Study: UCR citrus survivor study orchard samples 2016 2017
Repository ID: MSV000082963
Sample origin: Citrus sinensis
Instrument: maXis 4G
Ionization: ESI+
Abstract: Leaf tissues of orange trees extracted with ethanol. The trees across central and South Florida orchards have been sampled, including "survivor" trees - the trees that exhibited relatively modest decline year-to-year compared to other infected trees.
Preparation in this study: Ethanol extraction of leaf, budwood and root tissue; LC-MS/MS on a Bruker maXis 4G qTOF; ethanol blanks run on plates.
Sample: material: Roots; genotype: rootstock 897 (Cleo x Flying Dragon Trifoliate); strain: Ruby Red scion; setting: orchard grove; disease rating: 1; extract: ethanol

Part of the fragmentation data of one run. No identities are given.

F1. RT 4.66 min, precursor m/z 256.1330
strong (>30%): 105.0331 135.0799 227.0699 256.1348
medium (5-30%): 97.0652 99.0427 106.0348 115.0530 120.0559 134.0368 136.0807 205.0618 212.0415 214.1416 223.1718 226.0631 229.0462 250.9382

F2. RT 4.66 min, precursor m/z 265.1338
strong (>30%): 144.0819 265.1309
medium (5-30%): 86.0205 105.0310 117.0638 122.0613 143.0734 149.0793 160.0796 180.0644 233.0870
weak (<5%): 145.0845 148.0771 248.1236

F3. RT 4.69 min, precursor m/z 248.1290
strong (>30%): 229.0845 230.0869
medium (5-30%): 140.0460 148.0435 155.0823 159.0429 164.0364 175.0392 176.0410 183.0782 192.0621 213.0533 215.1101 216.0901 231.0868 231.1216 246.0788 248.1297

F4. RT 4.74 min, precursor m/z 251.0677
strong (>30%): 251.0639
medium (5-30%): 101.0483 148.1112 149.0544 158.9083 160.0524 175.0341 176.0449 177.0416 179.0940 187.0421 187.0718 220.0612 221.0146 231.0479 233.1533 241.9865 249.0563

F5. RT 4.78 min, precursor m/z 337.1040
strong (>30%): 337.1065
weak (<5%): 135.0412 153.0702 189.0543 201.0810 204.9878 227.0219 261.1822 274.1985 277.1723 279.0346 282.0875 282.9550 289.8120 303.1146 313.0969 315.0587 335.2159

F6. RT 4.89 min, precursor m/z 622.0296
strong (>30%): 622.0281
medium (5-30%): 540.0048
weak (<5%): 222.9289 229.9222 230.2823 232.9315 235.0915 243.9406 250.1422 289.9411 331.9465 334.9417 413.9743 456.0050 477.9927 554.2274 556.2249 558.0342

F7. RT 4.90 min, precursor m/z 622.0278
strong (>30%): 622.0278
medium (5-30%): 245.9396 267.9413 269.9381 289.9417 413.9756 415.9758 475.9938 539.9989 558.0176
weak (<5%): 117.0672 198.0549 208.9547 243.9290 331.9508 332.9944 351.9582 457.9917

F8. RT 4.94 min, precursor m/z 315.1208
strong (>30%): 149.0603
medium (5-30%): 105.0341 141.1259 145.1032 148.0460 150.0623 170.0438 222.0587 230.0925 242.1839 264.7401 265.1370 281.0435 289.9175 295.1585 295.2697 299.1928 313.2023

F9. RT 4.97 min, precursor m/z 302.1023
strong (>30%): 181.0493 287.0794 302.1040
medium (5-30%): 171.0637 181.0256 226.0485 244.0616 245.0638 258.0636 259.0846 269.0683 272.0579 272.1083 273.0577 286.0687 288.0841
weak (<5%): 173.0594 241.0743

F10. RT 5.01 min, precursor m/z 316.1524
strong (>30%): 149.0596 316.1542
medium (5-30%): 116.0750 135.1142 142.9823 155.9133 190.0708 238.9105 251.1182 297.0593 299.2660
weak (<5%): 95.0839 106.0363 151.0936 184.1153 270.9369 273.1846 278.2260

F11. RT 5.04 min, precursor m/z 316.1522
strong (>30%): 149.0591 175.0407
medium (5-30%): 150.0686 176.0431 189.0547 194.9082 201.0921 201.1214 205.0002 220.9651 222.9495 250.1162 259.1684 264.9311 283.0997 285.1199 299.1673 316.1506

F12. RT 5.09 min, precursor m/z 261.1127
strong (>30%): 205.0485 261.1139
medium (5-30%): 162.0300 163.0361 190.0255 206.0574 244.0734
weak (<5%): 134.0328 177.0562 191.0308 201.0559 227.0642 234.1091 245.1205

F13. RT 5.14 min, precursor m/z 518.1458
strong (>30%): 273.0612 274.0712
medium (5-30%): 259.0428 275.0767 498.4992 507.5099 518.1385
weak (<5%): 230.0490 257.9758 335.1357

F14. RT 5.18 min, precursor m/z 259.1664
strong (>30%): 259.1644
medium (5-30%): 81.0693 135.1104 167.0231 189.0543 192.9410 202.0989 205.0504 213.0575 219.0312 227.0674 228.0743 229.0373 234.9578 241.0837 242.9837 244.0666 257.1158

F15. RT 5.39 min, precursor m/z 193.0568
strong (>30%): 160.1108 170.0428 179.0502 185.0633 191.0479 193.0562
medium (5-30%): 85.0579 114.9721 147.0754 148.9865 161.0303 161.1801 169.0296 170.9740 172.0793 177.0501 180.0522 184.0445

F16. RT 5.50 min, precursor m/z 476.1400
strong (>30%): 229.0860 251.0676 269.0781
medium (5-30%): 175.0392 230.0891 252.0735 257.0645 266.0699 371.1041 380.1087 476.1392
weak (<5%): 187.0387

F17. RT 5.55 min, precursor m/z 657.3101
strong (>30%): 657.3102
medium (5-30%): 413.1774 453.2118
weak (<5%): 140.0671 169.0485 187.0967 227.0940 230.0873 245.1356 267.1253 322.6758 337.1124 413.1255 414.1808 415.1862 619.3229 627.2357 654.3472

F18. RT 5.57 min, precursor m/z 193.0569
strong (>30%): 161.0376 179.0434
medium (5-30%): 118.9532 130.0707 135.0450 143.0274 152.0324 152.0534 160.0146 160.1120 170.0435 171.0147 176.9415 177.1253 184.0558 186.9415 193.0556

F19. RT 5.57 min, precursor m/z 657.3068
strong (>30%): 657.3081
medium (5-30%): 227.0894 413.1797 453.2118
weak (<5%): 112.0435 125.0985 148.0531 245.1367 246.1437 247.1395 267.1247 313.0612 414.1872 448.8105 454.2162 470.7708 498.6523 650.6987

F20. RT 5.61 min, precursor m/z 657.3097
strong (>30%): 657.3106
medium (5-30%): 187.0963 413.1742 414.1885 453.2081
weak (<5%): 111.0450 121.0986 227.0902 229.0829 245.0755 246.1430 267.1180 401.2391 413.2392 417.2015 490.2421 571.5864 616.9893

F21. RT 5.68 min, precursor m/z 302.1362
strong (>30%): 302.1374
medium (5-30%): 80.9496 90.9744 135.1159 216.0575 235.1267 236.1020 240.1394 249.1107 256.2294 259.0776 259.2555 273.0580 279.0389 300.1032
weak (<5%): 113.0585 254.2598 258.0775

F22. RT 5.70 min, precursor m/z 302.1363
strong (>30%): 302.1359
medium (5-30%): 131.0375 157.0634 198.0978 199.1116 242.0244
weak (<5%): 113.0624 157.1054 177.0566 179.0740 201.1581 204.0205 218.9115 229.0818 231.9236 263.1694 269.0570 300.2613

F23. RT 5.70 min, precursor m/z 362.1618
strong (>30%): 327.1203
medium (5-30%): 83.0521 105.0353 125.0608 163.0734 169.0647 178.0845 220.1140 227.0640 238.1214 243.0715 296.0396 328.1270 329.1275 337.0682 345.1301 353.9203 360.2444

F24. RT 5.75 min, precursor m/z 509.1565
strong (>30%): 281.0777 299.0897
medium (5-30%): 251.0672 259.0967 269.0789 282.0845
weak (<5%): 252.0721 300.0903

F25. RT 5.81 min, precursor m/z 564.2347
strong (>30%): 281.0791 306.1466
medium (5-30%): 181.0893 196.1129 259.0955 299.0900 306.0703 307.1478 324.1544 337.1028
weak (<5%): 266.1550 284.1677 304.1571

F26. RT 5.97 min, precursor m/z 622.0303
strong (>30%): 622.0288
medium (5-30%): 393.9724 413.9683 477.9930 540.0077
weak (<5%): 121.0286 191.9681 245.9341 251.0317 256.1618 263.9594 304.1551 363.1275 388.2215 451.3258 476.1501 527.2486 557.1725

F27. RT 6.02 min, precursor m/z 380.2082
strong (>30%): 146.0966 160.1123 278.1390
medium (5-30%): 131.0752 147.0996 188.1096 218.1229 220.1330 237.1383 246.1053 250.1443 278.9992 279.1437 279.8889 280.0838 348.1795 349.1940 356.0353

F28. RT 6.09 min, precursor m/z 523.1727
strong (>30%): 265.0831
medium (5-30%): 266.0863 281.0778 299.0880

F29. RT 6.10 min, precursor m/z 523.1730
strong (>30%): 265.0833
medium (5-30%): 266.0870 281.0787 299.0894

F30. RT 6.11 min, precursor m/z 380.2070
strong (>30%): 146.0968 278.1377
medium (5-30%): 160.1090 188.1087 190.1223 218.1155 248.1256 250.1439 279.1429 296.1534 348.1856
weak (<5%): 147.0977 158.0898 192.1451

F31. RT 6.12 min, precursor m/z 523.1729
strong (>30%): 265.0831
medium (5-30%): 266.0865 281.0786
weak (<5%): 282.0815 299.0892

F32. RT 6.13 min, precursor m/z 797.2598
strong (>30%): 281.0782 299.0877
medium (5-30%): 282.0815 539.1678 540.1666
weak (<5%): 300.0950

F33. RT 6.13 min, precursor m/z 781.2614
strong (>30%): 265.0827 281.0778
medium (5-30%): 266.0895 282.0850 299.0875 523.1713 539.1707
weak (<5%): 267.0938 522.1125 540.1693

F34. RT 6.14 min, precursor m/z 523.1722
strong (>30%): 265.0833
medium (5-30%): 266.0862 281.0784 299.0860

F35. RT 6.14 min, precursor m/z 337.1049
strong (>30%): 337.1050
medium (5-30%): 127.0351 152.0047 287.9404 308.0961 319.1747 325.0913 335.0719
weak (<5%): 93.0685 135.1145 140.0717 159.1219 186.0088 243.1045 267.1330 280.1288 293.0671 310.1142

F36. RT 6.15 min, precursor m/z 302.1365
strong (>30%): 259.0939 302.1335
medium (5-30%): 80.9455 189.0552 198.7964 213.0444 217.9925 229.0858 243.1026 243.1749 244.1085 247.0940 260.0952 275.9723 277.1698 281.0743 288.0880 300.2821

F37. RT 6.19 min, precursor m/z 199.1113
strong (>30%): 157.0661 199.1093
medium (5-30%): 129.0669 145.0694 156.0892 158.0739 169.0659 170.0749 171.0804 181.1025 183.0760 184.0863
weak (<5%): 114.9715 128.0633 158.0039 171.1243 172.0820 181.0612

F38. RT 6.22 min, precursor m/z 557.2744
strong (>30%): 119.0858 225.1278 437.1972 539.2622 540.2683
medium (5-30%): 161.0566 195.0739 213.1213 229.1195 286.1263 313.1325 315.1668 331.1619 345.1833 375.1920 383.1750 391.1883 539.1895

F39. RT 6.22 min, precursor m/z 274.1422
strong (>30%): 175.0391 176.0445 204.0400 219.0643
medium (5-30%): 148.0518 168.9854 185.0534 189.0560 190.0639 194.9974 205.0413 211.0785 214.9274 219.0053 230.0932 234.0829 235.0811 271.1119

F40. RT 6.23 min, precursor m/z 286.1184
strong (>30%): 241.0722 243.0949 266.0698 270.0789 271.0841
medium (5-30%): 184.0623 222.0230 225.0786 227.0565 228.0652 229.0851 242.0818 253.0741 253.1857 270.0373 270.9394 272.0955 275.0728

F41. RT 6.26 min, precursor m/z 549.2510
strong (>30%): 286.1183
medium (5-30%): 140.0437 171.0645 194.1047 233.8889 245.0817 287.1214 304.0981 377.0745 440.8040 457.1611 458.1331 470.1257 485.7283 526.9990 547.5126
weak (<5%): 168.0265 429.0558

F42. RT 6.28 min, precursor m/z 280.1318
strong (>30%): 192.1389 220.1329 280.1314
medium (5-30%): 133.0886 148.1134 160.1095 248.1274 249.1326
weak (<5%): 85.0621 130.0640 132.0821 134.0935 145.0840 150.0860 177.1253 193.1356 220.0954 220.9379

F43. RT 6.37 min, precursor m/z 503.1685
strong (>30%): 175.0394 189.0541 267.1000 281.1168
medium (5-30%): 123.0812 159.0452 177.0523 190.0597 203.0323 203.0696 205.0494 215.0665 243.0996 255.0978 257.1160 285.1118 299.1300 469.1638

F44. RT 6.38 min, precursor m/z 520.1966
strong (>30%): 184.0728 189.0536 518.3233
medium (5-30%): 124.9997 131.0468 175.0390 177.0499 185.0774 243.1014 257.1161 267.1042 281.1176 285.1107 299.1248 469.1610 503.1638 520.1993
weak (<5%): 189.0207

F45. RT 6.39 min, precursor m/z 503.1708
strong (>30%): 175.0377 189.0537
medium (5-30%): 123.0822 131.0466 177.0592 184.0737 203.0704 205.0474 241.0837 245.0798 257.1143 267.1089 272.1115 281.1142 283.0950 285.1032 299.1332 500.1291

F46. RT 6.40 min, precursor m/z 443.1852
strong (>30%): 199.1121
medium (5-30%): 157.0654 158.0755 171.0832 175.0367 184.0881 187.0381 200.1117 203.0715 204.0700 245.0908
weak (<5%): 145.0641 172.9507 181.0668 183.0786

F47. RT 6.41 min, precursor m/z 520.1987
strong (>30%): 184.0730 189.0500 518.3195
medium (5-30%): 124.9994 175.0313 185.0751 199.1110 203.0364 203.0708 231.1002 241.0860 245.0805 255.1002 274.0614 281.1170 285.1170 459.3197 503.1703

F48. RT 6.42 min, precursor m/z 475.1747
strong (>30%): 175.0384 203.0694 245.0832
medium (5-30%): 147.0414 187.0370 199.1136 204.0743 217.1180 229.0867 231.1033 246.0844 251.0667
weak (<5%): 163.0362 230.0867 475.1767

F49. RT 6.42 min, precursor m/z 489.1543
strong (>30%): 175.0415 203.0700 245.0798
medium (5-30%): 187.0411 189.0541 204.0717 231.1044 242.0856 243.0995 246.0826 259.0970 265.0591 265.0889 272.0546 273.0637 401.0876 469.1719 487.1592

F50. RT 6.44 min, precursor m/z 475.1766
strong (>30%): 175.0440 203.0686 229.0899 231.1021 251.0695 335.2514 336.2583
medium (5-30%): 131.0814 176.0383 178.9543 187.0374 214.0587 230.0840 245.0919 269.0831 324.0136 458.2598 459.2493

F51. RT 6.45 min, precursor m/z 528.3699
strong (>30%): 528.3681
medium (5-30%): 119.0895 287.0780 288.0889 451.3193
weak (<5%): 78.9177 165.1254 189.0562 191.1068 236.1351 253.0871 253.1635 297.7214 301.2202 302.1421 311.2374 386.2036 471.0997

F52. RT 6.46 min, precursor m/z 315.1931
strong (>30%): 105.0354 149.0593 315.1945
medium (5-30%): 130.9967 149.0237 153.0055 156.8858 170.0923 189.8736 229.0722 243.0990 245.0820 247.9643 263.1904 266.8381 282.0782 294.0113 298.0654

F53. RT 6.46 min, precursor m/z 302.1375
strong (>30%): 302.1342
medium (5-30%): 90.9774 95.0648 119.0454 162.0629 196.0588 212.9830 229.0939 245.1443 254.1463 268.8972 272.1590 276.0056 282.0628 282.2864 283.0307 286.0693 287.0773

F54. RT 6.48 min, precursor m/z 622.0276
strong (>30%): 622.0330
medium (5-30%): 279.7389 289.9369 340.1270 349.9482 413.9778
weak (<5%): 212.9327 215.1460 245.0808 270.9791 290.9211 323.0767 393.0951 393.9667 421.1162 444.1649 568.6579 620.3778

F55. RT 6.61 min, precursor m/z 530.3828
strong (>30%): 530.3875
medium (5-30%): 273.0676 288.0877
weak (<5%): 159.1143 171.1142 177.0939 201.1222 201.1661 217.1575 241.1588 245.1522 262.2110 287.0765 295.2411 313.2537 416.1032 453.3343 528.3593

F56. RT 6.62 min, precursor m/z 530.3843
strong (>30%): 288.0865 530.3855
medium (5-30%): 133.1035 289.0895 435.3293 453.3394
weak (<5%): 182.1179 189.1672 245.1293 273.0627 281.2016 302.1382 331.2603 368.0504 392.3393 508.3491 512.2032 528.2706

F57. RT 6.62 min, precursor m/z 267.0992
strong (>30%): 267.0977
medium (5-30%): 88.0399 121.0249 133.0980 135.1144 180.8984 191.1124 204.8276 206.0159 234.1315 250.1622 251.1859
weak (<5%): 251.0919

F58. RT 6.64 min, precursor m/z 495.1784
strong (>30%): 184.0734 251.0664 267.0987
medium (5-30%): 133.0193 245.1165 246.1168 252.0674 265.0869 267.0386 268.1045 269.0740 270.0768 285.1064 286.1151 337.0930 378.3394 388.1323 493.1612

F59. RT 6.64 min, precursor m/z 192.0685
strong (>30%): 178.0560 187.0634 190.0655
medium (5-30%): 131.0406 135.0473 148.0433 152.9312 154.0290 155.1075 159.9150 163.0615 171.0410 177.0415 178.8719 188.0633 189.0596 189.7765

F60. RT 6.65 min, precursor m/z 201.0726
strong (>30%): 88.0656 178.0581 187.0687 192.0739 197.1255 201.0724
medium (5-30%): 98.9860 131.9722 144.1424 146.9607 148.0485 158.9576 160.0115 167.0257 169.0610 175.0384 183.0184 189.0511

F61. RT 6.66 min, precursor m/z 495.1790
strong (>30%): 251.0684 267.0995 285.1100 493.1624
medium (5-30%): 245.1215 252.0669 265.0836 266.0924 267.0666 268.1008 269.0746
weak (<5%): 104.1071 270.0842 379.1184

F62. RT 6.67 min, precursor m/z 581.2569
strong (>30%): 581.2573
medium (5-30%): 337.1065
weak (<5%): 169.0449 169.0872 187.0969 190.1111 209.0803 227.1206 337.0699 338.1098 355.1374 365.1162 395.1666 396.1773 435.2035 561.2823 578.2070 579.2472

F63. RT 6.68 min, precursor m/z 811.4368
strong (>30%): 493.1551 494.1719 507.3075 567.3300 568.3416 579.2589 580.2635
medium (5-30%): 258.0871 267.1162 282.6970 324.1293 413.2726 414.2707 467.1281 508.2979 526.6572 569.3168 595.7404

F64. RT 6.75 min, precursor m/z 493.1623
strong (>30%): 265.0822 493.1648
medium (5-30%): 251.0667
weak (<5%): 80.9489 147.0569 148.1268 229.0867 267.0352 285.1077 309.1940 311.2631 318.0882 349.2761 433.9331 466.1571 473.1934 475.1987 491.1755

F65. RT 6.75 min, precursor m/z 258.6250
strong (>30%): 84.9480 130.0631 136.9284 144.0815 157.1537 175.0416 189.0544 191.0332 205.0528 212.0480 215.0678 224.0675 228.9462 229.0549 230.0712 235.0731 243.0947 257.0769

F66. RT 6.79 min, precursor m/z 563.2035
strong (>30%): 335.1235 336.1336 337.1097
medium (5-30%): 140.0729 181.0516 236.1093 241.0849 247.0640 274.0765 289.1207 317.0952 318.8833 372.8925 394.4693 433.3451 514.9933 516.1382 561.2652

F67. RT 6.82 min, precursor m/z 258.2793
strong (>30%): 258.2793
medium (5-30%): 213.0513 240.2666 243.1015
weak (<5%): 126.9346 131.0543 189.0583 192.9994 204.0359 205.0513 215.0672 217.0440 217.0826 226.2557 230.0854 241.2687 244.0020 254.9129

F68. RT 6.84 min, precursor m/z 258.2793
strong (>30%): 258.2781
medium (5-30%): 85.1011 205.0490
weak (<5%): 84.0868 115.9639 125.0997 153.0696 159.9956 161.0665 164.9290 188.9206 189.0522 203.0754 213.0976 240.2485 241.1042 243.1029 255.1424

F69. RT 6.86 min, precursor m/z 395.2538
strong (>30%): 148.1114 234.1114 266.1369 318.1687 350.1972
medium (5-30%): 148.0205 206.1181 207.1152 235.1041 251.9308 267.1456 287.1116 289.1450 319.1784 350.1591 351.2017 352.2059 392.9747

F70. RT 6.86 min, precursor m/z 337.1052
strong (>30%): 337.1070
medium (5-30%): 90.9668 107.0337 135.0037 143.9959 145.1054 149.0105 173.0564 203.1815 213.1094 224.0483 229.0864 301.0941 305.0925 315.0617 323.0934 332.0392 335.1270

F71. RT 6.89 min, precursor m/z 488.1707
strong (>30%): 244.0609 272.0553 488.1699
medium (5-30%): 189.0549 190.0567 201.0420 229.0386 245.0600 273.0576 470.1668 471.1818 472.1824
weak (<5%): 216.0621 255.1001 349.0818 415.1122 470.1299

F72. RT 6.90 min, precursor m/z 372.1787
strong (>30%): 134.0596 161.0982 218.1177 370.1628 372.1793
medium (5-30%): 78.9828 116.0461 119.0524 133.0273 145.0999 152.0756 162.9435 211.0836 260.9871 275.0728 312.1125 366.0678 370.1172

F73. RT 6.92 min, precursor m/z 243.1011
strong (>30%): 189.0518 243.1037
medium (5-30%): 102.0498 106.0383 131.0473 143.0935 145.0647 173.0567 175.0408 187.0390 187.0749 201.0594 203.0657 213.0530 215.0622 229.0886 230.0909
weak (<5%): 220.0269

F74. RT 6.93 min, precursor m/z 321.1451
strong (>30%): 321.1427
medium (5-30%): 83.0493 105.0362 151.1002 184.0770 211.0616 220.1284 247.0203 265.1172 265.8773 268.0635 270.0806 281.0832 294.0786 306.1115 319.1806 319.2067 319.2475
